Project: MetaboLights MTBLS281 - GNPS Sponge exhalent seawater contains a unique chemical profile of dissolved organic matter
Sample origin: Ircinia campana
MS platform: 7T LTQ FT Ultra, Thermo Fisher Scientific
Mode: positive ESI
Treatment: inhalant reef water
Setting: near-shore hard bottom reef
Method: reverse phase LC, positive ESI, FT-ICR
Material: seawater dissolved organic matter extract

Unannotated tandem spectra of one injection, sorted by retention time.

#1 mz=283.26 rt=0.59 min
strong (>30%): 265.1272
medium (5-30%): 266.1721 255.1064 247.1451 242.0538 241.1636 240.2241 225.2549 199.2504
weak (<5%): 267.0159 250.8646 239.0375 237.2755 223.9946 223.0196 219.1732 217.1440 212.0306 207.2371 205.1520 177.0805 169.0238 168.1170 165.0689 126.1489 123.0406 121.0865 109.0447

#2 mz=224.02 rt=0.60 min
strong (>30%): 207.0141 206.0592 205.0656 182.8761 178.1075 165.0074
medium (5-30%): 197.0462 195.9648 195.0310 194.0825 192.1667 188.2344 182.0488 181.0515 180.0307 177.0886 168.0088 166.9960 163.9217 163.1412 134.9315 120.9569 93.0152
weak (<5%): 193.1991 187.0467 165.9878 111.9854 104.9053

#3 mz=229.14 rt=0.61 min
strong (>30%): 211.0273
medium (5-30%): 201.0225 193.1818 187.8235 187.0256 182.9462 146.8164 128.9034
weak (<5%): 214.1515 211.9579 197.1012 184.9508 184.1272 173.0975 171.0338 170.1536 168.9131 167.1330 157.0230 155.0121 153.1197 151.0377 141.1137 140.0328 134.9579 126.0599 110.9401 101.0127

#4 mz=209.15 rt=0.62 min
strong (>30%): 191.0252 180.9793 166.9444
medium (5-30%): 194.0313 191.8793 176.9764 166.1356 165.1258 163.1568 153.0459 149.0328 146.9854 139.1422 137.1657 135.1197 133.1164 107.1309
weak (<5%): 186.0206 182.0788 173.1337 167.9973 164.1636 150.0615 125.0474 122.9652 112.9295 111.0381 108.9941

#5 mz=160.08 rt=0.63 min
strong (>30%): 141.9776
medium (5-30%): 142.9616 132.0830 127.9928 118.8914 118.0061 115.0402 113.9091 112.9891 112.0192 99.9465 97.9779
weak (<5%): 136.9181 131.0721 125.0005 124.1037 117.0824 107.8749 106.0029 103.0269 101.0018 99.0923 96.9174 89.8691 88.0639 86.9907 84.0576 54.9745

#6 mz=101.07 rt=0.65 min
strong (>30%): 82.8668
medium (5-30%): 84.0482 73.9207 73.0358 71.9125 55.0192
weak (<5%): 57.0413

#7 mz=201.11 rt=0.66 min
strong (>30%): 183.0196 159.9422 128.9766
medium (5-30%): 173.0724 169.1288 165.0939 158.9559 155.0488 140.9839 110.9437
weak (<5%): 186.1728 183.8984 173.8530 157.0312 156.0413 152.9555 146.9020 145.0191 142.0892 140.0725 126.9917 126.0667 122.0868 113.8510 108.9544 99.0260 94.9796

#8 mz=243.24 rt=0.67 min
strong (>30%): 225.1348 198.1156 196.9867
medium (5-30%): 226.0801 216.2014 215.0629 211.0130 206.8863 202.0574 200.8992 199.0824 183.2151 140.9833
weak (<5%): 228.2005 199.9205 195.0297 193.1086 187.9545 183.9966 179.2287 175.1061 172.0609 171.1280 170.0392 159.0886 154.1899 152.9789 124.9507

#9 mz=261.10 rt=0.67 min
strong (>30%): 242.9795 218.9954
medium (5-30%): 242.2737 233.1478 219.9772 215.1353 201.1439 197.2302 145.1290
weak (<5%): 231.2920 229.1406 228.2495 225.1380 218.2348 217.1730 216.0993 207.0279 205.0029 203.0227 202.1578 199.0598 191.0775 188.0111 179.0319 177.0569 162.1004 137.0876 95.0711

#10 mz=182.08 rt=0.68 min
strong (>30%): 164.0064 149.9693 140.0015
medium (5-30%): 165.0232 154.0990 140.9660 139.0370 138.1324 137.0463 136.0022 122.9200 122.0055 109.9885
weak (<5%): 169.8995 167.0870 150.8126 135.0166 127.9716 125.9613 124.9629 124.1402 114.0899 112.0100 109.0973 107.9796 97.9066 95.0564 86.0809

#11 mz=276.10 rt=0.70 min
strong (>30%): 258.0800
medium (5-30%): 259.0068 257.2370 248.1015 246.0495 234.9876 234.0971 233.1444 230.1867 218.9908 190.0754 189.1978 176.0265 152.0793
weak (<5%): 247.1149 231.1275 220.0874 218.0806 216.1518 208.0853 196.0708 187.1597 184.1968 174.9940 166.0993 119.0614 106.9713 103.0672

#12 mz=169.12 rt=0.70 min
strong (>30%): 150.9782 126.9323 110.9304
medium (5-30%): 152.0278 142.0248 140.9912 136.9688 132.9612 127.9777 126.0680 124.8809 123.1067 112.9403 108.9122 98.9597 95.0721
weak (<5%): 147.9200 140.1325 139.1445 137.9697 124.0190 110.0717 107.0475 96.9738 84.9830 80.9936 66.9013 58.9083

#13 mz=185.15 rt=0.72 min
strong (>30%): 166.9792 149.0418
medium (5-30%): 168.1075 143.8815 143.0312 140.8552 138.9434 125.0657 110.9214
weak (<5%): 157.0842 155.0382 152.9820 139.9715 128.9830 126.9168 125.8867 124.1098 123.1339 121.0555 112.9281 109.0266 97.0677 94.9790 93.0351 89.0277 83.0044 70.9423 59.9362

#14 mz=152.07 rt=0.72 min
strong (>30%): 133.9833 124.0320 109.9070
medium (5-30%): 134.9849 125.0480 111.9211 111.0108 95.9785 82.9776
weak (<5%): 122.8533 121.9859 108.9754 108.0893 106.9677 106.0348 98.1015 90.1190 84.0000 77.0669 71.1056

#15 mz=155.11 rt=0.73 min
strong (>30%): 137.0086 126.9289 108.9645
medium (5-30%): 155.1093 138.0622 122.9406 119.0290 112.9651 111.9944 110.8742 110.0579 98.9774 94.9248 80.9941
weak (<5%): 140.1362 133.9698 128.0282 97.9723 95.9476 93.9658 86.0703 85.0031 72.9064 71.0157 70.0198 56.9024

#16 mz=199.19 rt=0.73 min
strong (>30%): 181.0073 163.1512 157.8904
medium (5-30%): 182.0010 171.0537 167.0677 157.0262 155.0976 153.0122 139.0285 121.1358 111.0554 107.0881 96.9573 94.8861 82.9715 80.8935
weak (<5%): 155.9788 154.1458 140.0175 135.0148 125.0265 114.0371 112.0499 98.0747 85.8776 84.9602 67.9959

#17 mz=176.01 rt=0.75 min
strong (>30%): 159.0587 157.9665 148.0428 133.9284 117.9544
medium (5-30%): 160.9560 154.8336 149.0383 139.9059 136.0185 135.0274 133.1510 132.0640 130.8754 130.0544 115.9162 115.1003 108.0218 88.9102 59.9278
weak (<5%): 147.0325 143.8750 108.9890 103.9473 99.9749 83.9671 72.8839 68.8960

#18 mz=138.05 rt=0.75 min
strong (>30%): 119.9323 95.8634
medium (5-30%): 120.9512 110.9766 109.9273 96.9679 94.9048 81.9815
weak (<5%): 117.0440 102.0797 97.8859 83.8697 82.9558 81.0465

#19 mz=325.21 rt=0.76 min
strong (>30%): 269.1029 268.1173
medium (5-30%): 307.0560
weak (<5%): 309.3186 298.3712 297.1134 294.9991 289.1265 279.2737 276.1530 265.1586 261.9280 261.1647 251.3078 243.0719 241.1239 215.1029 213.2189 212.0223

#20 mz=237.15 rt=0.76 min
strong (>30%): 219.0177 209.0895
medium (5-30%): 220.0166 195.9037 194.9621 193.0676 191.0974 181.2013 178.1725 176.9973 165.0734 163.0689 137.0535
weak (<5%): 208.0623 207.0916 201.1819 192.2402 189.1917 179.0908 175.1537 167.1331 161.0289 159.0828 153.1203 151.0860 149.1254 126.9407 121.0257

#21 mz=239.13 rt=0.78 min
strong (>30%): 221.0926
medium (5-30%): 239.1280 222.0539 211.1522 207.0717 203.0731 197.9723 196.9349 195.0767 194.1395 192.9219 180.0319 179.0925 137.0274
weak (<5%): 215.0663 212.2141 205.8238 190.8880 183.1686 174.9806 162.9628 157.1350 149.1064 144.1465 133.0138 120.9785 119.1094 110.9647

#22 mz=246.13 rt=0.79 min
strong (>30%): 229.1278 228.0397 213.9783
medium (5-30%): 227.1580 218.2364 214.9341 210.0418 205.0185 204.0927 203.2100 202.0809 201.2539 200.0953 187.0830 186.0396 184.0906 174.0433 168.1814 155.9398 149.9602
weak (<5%): 171.9840 169.9991 166.1159 165.0757 140.0679 137.0103 123.0118 110.0150

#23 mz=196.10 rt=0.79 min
strong (>30%): 177.9498 154.9107 154.0891
medium (5-30%): 179.0074 169.1435 168.0154 167.0333 164.0020 160.9056 152.9890 151.8792 151.0048 150.0266 137.0764 135.9908 135.0973 126.0162 125.0061 123.9683 123.0866 122.1481 112.1149
weak (<5%): 177.1340 160.0532 140.0191 139.0204 137.9268 110.0212

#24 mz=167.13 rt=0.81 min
strong (>30%): 148.9981 125.9016 124.9295 110.9933
medium (5-30%): 150.0141 139.9910 139.0182 121.0368 106.9546
weak (<5%): 158.1113 143.9961 136.9957 131.0042 124.0091 123.1235 121.9813 111.8884 109.8703 109.0721 96.9699 94.8955 92.8836 85.0397 81.0485

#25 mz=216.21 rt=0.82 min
strong (>30%): 199.0661 197.9836 174.9560
medium (5-30%): 189.1140 188.1584 184.1155 173.9393 173.0424 172.0640 171.1479 169.9588 168.1505 156.0095 145.9243 142.0336 130.0951
weak (<5%): 201.0717 186.0076 182.8454 152.0867 147.9242 138.0784 128.1510 120.8932 113.9152 110.9619 108.1206 87.9066

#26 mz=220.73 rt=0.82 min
strong (>30%): 203.0271 202.0396 193.0991 177.9723
medium (5-30%): 192.1139 189.0252 188.1649 178.8917 176.9874 176.1466 174.8961 174.1240 165.2056 164.1897 161.0820 159.9921 150.0117 138.9772 136.9953 135.0204 132.9484
weak (<5%): 206.0610 204.1993 191.1609 185.1727 152.9013 151.0482 127.1520

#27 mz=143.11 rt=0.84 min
strong (>30%): 124.8990
medium (5-30%): 125.9348 114.9485 110.9531 101.9671 100.9958 99.0180 97.0053 82.8926
weak (<5%): 115.8669 113.9489 113.0017 107.0546 99.8839 97.9474 86.9390 80.9718 71.0545 60.0892

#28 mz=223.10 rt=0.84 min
strong (>30%): 207.1385 205.0719 176.9361
medium (5-30%): 208.1333 205.9135 195.1001 193.1316 191.0657 181.8758 181.0341 180.0731 179.0238 178.0399 167.0332 164.9401 163.1048 138.9825
weak (<5%): 187.0111 166.0192 164.0536 160.9365 159.0715 151.0584 148.0913 133.0444 127.0292 108.8957 98.8731

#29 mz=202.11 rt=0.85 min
strong (>30%): 184.9624 184.0903 169.9158 159.9697 155.9611
medium (5-30%): 200.1652 174.8630 174.0856 166.0436 160.9317 158.0663 154.0293 152.0250 142.9261 142.0009 130.0036 128.8390 127.9976 125.9526 114.0864 99.0785 83.8989
weak (<5%): 145.0954 141.1450 140.0779 112.9823 111.9322 110.9823

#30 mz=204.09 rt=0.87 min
strong (>30%): 186.0039 167.9676 125.9180
medium (5-30%): 186.8989 175.9863 161.8916 143.8470 138.0011
weak (<5%): 172.0419 162.9295 161.0106 160.0990 157.9410 147.9627 146.0228 145.0664 130.0487 96.9633 95.0466

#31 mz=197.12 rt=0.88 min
strong (>30%): 179.0033 154.9551
medium (5-30%): 179.9656 169.0338 165.1231 160.9832 155.9169 152.1438 151.0069 141.0505 138.0464 137.0163 135.0272 123.0436 111.1255 96.9295
weak (<5%): 182.0551 178.1577 153.0564 138.9124 127.0012 125.9667 125.0448 119.0077 114.8759 112.9580 109.0892 95.0792

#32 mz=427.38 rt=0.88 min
strong (>30%): 409.0563 287.0165 269.0519 129.0080
medium (5-30%): 357.3037 299.1502 281.0337 235.2069 149.0928
weak (<5%): 408.2835 385.0306 345.9429

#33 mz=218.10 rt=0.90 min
strong (>30%): 200.0469 186.0632 167.9466
medium (5-30%): 201.1494 190.0349 176.8677 175.9860 171.9262 137.9831 126.0386
weak (<5%): 203.8125 203.0703 191.0882 188.9451 182.0645 174.0475 161.9413 159.0413 158.0744 155.9684 154.9337 145.9806 143.9164 143.0761 117.8541 114.0617 111.9102 91.8989

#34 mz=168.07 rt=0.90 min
strong (>30%): 149.9561 125.9391
medium (5-30%): 150.9299 139.9114 137.9913 123.9411 112.0543
weak (<5%): 140.9901 136.0570 126.9203 124.9971 122.9605 108.8815 108.0112 97.9190 81.0836

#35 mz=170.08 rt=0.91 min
strong (>30%): 152.0084 127.9662
medium (5-30%): 152.9662 141.9829 128.9495 124.0787 111.9586 110.9304 109.8747
weak (<5%): 142.9868 139.9207 138.1048 135.0472 134.1414 127.0495 126.0990 125.0344 113.9401 112.9209 108.9956 100.0258 96.0528 88.0019 81.9864 80.9762 72.0063

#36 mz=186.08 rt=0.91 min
strong (>30%): 168.0455 143.9726 125.9473
medium (5-30%): 168.9862 150.1080 141.9223 139.9877 137.9335
weak (<5%): 166.9630 157.9911 155.9376 153.9473 149.1821 144.9590 143.1798 141.1698 130.1613 123.9373 116.0524 113.9961 100.0990 99.0488 98.1225 97.0958 84.9551 79.9523 70.9178

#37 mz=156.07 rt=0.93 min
strong (>30%): 137.9380 113.9346
medium (5-30%): 138.9139 127.9659 110.9526 109.9080 96.0509
weak (<5%): 141.1659 135.1798 129.1336 126.1194 123.9668 114.9022 112.9968 111.8661 100.0163 99.0654 97.8641 96.9778 94.9590 94.0711 86.0355 84.0741 82.0669 72.0060 59.9251 57.9075

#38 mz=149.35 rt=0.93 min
strong (>30%): 132.0485 130.9661 122.0163 120.8977 106.9872
medium (5-30%): 138.0458 133.0856 129.0367 124.0872 117.0233 108.9249 105.9915 104.8839 103.9604 102.9683 92.9908 86.9813 81.0073 78.8870 73.9618
weak (<5%): 93.8759 70.9638 59.0847 56.9527

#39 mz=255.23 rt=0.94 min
strong (>30%): 237.0542
medium (5-30%): 238.1728 227.1237 223.0070 219.0594 209.0799 196.0988 195.1257
weak (<5%): 228.0924 225.2046 214.0869 212.8005 212.0834 211.0364 209.9282 198.9917 197.1119 185.0549 183.9484 180.9475 177.2309 168.9524 165.1071 149.0973 136.8964 135.1110 130.0831 109.0697

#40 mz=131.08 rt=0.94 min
strong (>30%): 114.0159 112.9781 89.9619 85.0009
medium (5-30%): 109.8551 100.9262 88.9769 88.0441 86.9792 86.0190
weak (<5%): 102.9889 102.0790 74.9223 74.0979 72.0137 70.9855 70.0411 59.9766

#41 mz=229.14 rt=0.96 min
strong (>30%): 211.0284
medium (5-30%): 193.1752 187.9814 187.0404 183.1167 146.9165 128.9203
weak (<5%): 227.0961 211.9245 200.9306 197.0802 185.0023 184.1747 173.1392 169.8847 169.1220 166.9766 164.9918 157.0959 151.0907 141.0600 124.9240 110.8609 101.0464 83.0204

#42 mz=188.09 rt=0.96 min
strong (>30%): 171.1131 169.9028 142.0430 125.9790
medium (5-30%): 159.9000 155.9359 147.1095 146.0687 131.9708 129.1030 128.0157 111.0304
weak (<5%): 161.1449 153.1778 152.1159 144.0265 140.0761 130.9930 127.0502 112.0366 110.0803 105.9379 99.0592 85.0026 84.1210 83.0159 69.0048 59.9706

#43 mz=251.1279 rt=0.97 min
strong (>30%): 233.1021
medium (5-30%): 235.9970 234.0048 232.2376 224.0872 223.0723 221.1383 209.9170 209.0782 207.0863 205.1073 195.0309 191.0212 187.0740 181.1267 179.0454 177.2154 175.0000 150.0262 138.8736
weak (<5%): 222.2020 214.9425 206.2394 201.0590 182.9055 167.0464 163.1233 149.1385

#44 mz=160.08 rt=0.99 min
strong (>30%): 160.0766 141.9766
medium (5-30%): 142.8841 132.0522 127.9636 118.8495 117.9486 115.9558 113.8978 112.0150 110.1435 99.9896 97.8899 96.9918 83.9237
weak (<5%): 130.1341 124.1328 101.9732 99.0247 89.1262 88.0487 76.0261 74.0606 61.9443

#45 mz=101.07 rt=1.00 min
strong (>30%): 82.8995
medium (5-30%): 83.9518 73.8789 55.9082
weak (<5%): 72.9325 72.0296

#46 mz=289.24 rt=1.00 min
strong (>30%): 271.0227
medium (5-30%): 274.1946 262.0621 248.0616 247.0567 245.1084 244.2006 243.1367 231.1823 230.0347 229.0922 216.9466 215.0328 209.0293 205.2236 201.1754 196.9348 183.0474 163.0789
weak (<5%): 273.2258 261.2167 239.1479 233.0771 225.1216 185.1642 145.1305 136.1564 109.1458

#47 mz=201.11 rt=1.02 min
strong (>30%): 183.0352 128.9289
medium (5-30%): 173.0701 165.1079 159.9648 159.0988 154.9901 147.0318 140.9276 110.9873
weak (<5%): 184.0809 158.0105 156.9455 153.0701 144.9389 143.0294 127.0475 119.0462 114.0913 113.1088 109.9028 102.1059 97.0871 73.9217 71.0762

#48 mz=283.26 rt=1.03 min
strong (>30%): 265.2128
medium (5-30%): 267.0766 255.7140 254.9682 250.8912 247.1444 241.1301 239.0511 237.1499 227.0827 211.2511 169.0089 135.0957 95.0721
weak (<5%): 269.1820 242.0855 223.1411 212.9394 209.1627 205.1517 199.1310 182.0304 167.8561 162.9935 151.1365 121.0201 111.0450 108.9034

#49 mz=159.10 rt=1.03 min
strong (>30%): 140.9759
medium (5-30%): 142.0642 131.0071 126.9147 117.9288 116.9100 115.9946 114.9011 113.9982 113.0499 101.9845 98.8983
weak (<5%): 129.0614 122.9224 110.9712 109.0438 106.8853 105.0837 102.8637 97.9364 87.9982 72.0264 68.8926 58.9590

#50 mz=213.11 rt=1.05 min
strong (>30%): 195.0485
medium (5-30%): 185.1262 177.1422 171.0851 169.1247 167.1036 153.1147 134.9449
weak (<5%): 198.1135 196.0939 183.2150 181.8999 180.9914 170.2024 168.0461 157.0221 154.9758 149.1033 131.1022 128.9395 125.1110 121.0194 110.9500 96.8966 94.9974 88.0800 85.1155 80.8759

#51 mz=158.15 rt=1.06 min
strong (>30%): 116.8858
medium (5-30%): 140.9721 139.9531 115.9943 111.9667 106.8544 102.0389
weak (<5%): 137.1734 130.9865 130.0750 126.9812 126.0030 115.0603 113.9632 113.0549 99.9596 98.9526 98.0007 87.9952 83.0050 76.0418 60.0120
